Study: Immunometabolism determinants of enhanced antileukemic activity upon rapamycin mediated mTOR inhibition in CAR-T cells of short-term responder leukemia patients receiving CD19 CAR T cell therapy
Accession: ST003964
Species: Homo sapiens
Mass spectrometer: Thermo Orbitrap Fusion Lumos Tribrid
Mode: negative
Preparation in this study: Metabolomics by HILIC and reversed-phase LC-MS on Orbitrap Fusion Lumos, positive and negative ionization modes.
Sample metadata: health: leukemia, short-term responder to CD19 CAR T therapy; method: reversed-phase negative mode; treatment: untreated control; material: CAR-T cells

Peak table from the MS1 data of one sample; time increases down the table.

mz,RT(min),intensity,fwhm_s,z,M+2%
192.9919,11.76,7.4e4,22,-,-
113.0608,11.76,7.2e4,59,-,-
257.0043,11.78,4.7e5,141,-,-
203.1108,11.78,2.6e5,41,-,-
236.0962,11.78,2.0e5,16,-,-
255.0873,11.78,9.8e4,8,-,-
245.1758,11.78,8.4e4,6,-,-
385.1867,11.78,7.7e4,48,-,-
257.1394,11.79,4.9e5,6,1,-
135.0063,11.79,1.6e5,41,-,-
167.0126,11.79,9.4e4,48,-,-
367.1749,11.79,8.3e4,28,-,-
328.9038,11.79,6.8e4,5,-,-
256.1554,11.80,1.0e5,5,-,-
359.2075,11.80,7.7e4,20,-,-
259.1549,11.81,2.7e5,7,-,-
207.0074,11.81,1.1e5,7,-,-
347.1712,11.81,7.3e4,58,-,-
296.1479,11.82,1.8e5,4,-,-
254.1762,11.83,4.3e5,6,1,-
279.1234,11.83,2.3e5,4,-,-
239.0925,11.83,2.1e5,16,-,-
403.1974,11.84,1.5e5,72,-,-
203.0135,11.84,1.3e5,74,-,-
465.2339,11.84,8.8e4,68,-,-
223.0199,11.85,3.5e5,87,-,-
295.1185,11.85,9.2e4,5,-,-
221.0819,11.85,8.1e4,4,-,-
173.9262,11.86,1.6e5,152,-,-
272.1866,11.87,1.1e5,4,-,-
341.1605,11.89,1.7e5,7,-,-
328.9039,11.90,8.9e4,7,-,-
485.0068,11.90,7.2e4,6,-,-
221.0040,11.91,2.9e5,114,-,-
248.9605,11.91,1.7e5,222,-,-
183.0072,11.91,8.6e4,51,-,-
253.1079,11.91,8.2e4,5,-,-
165.0194,11.91,7.2e4,14,-,-
164.9969,11.92,3.3e5,73,-,-
200.9980,11.92,2.7e5,88,-,-
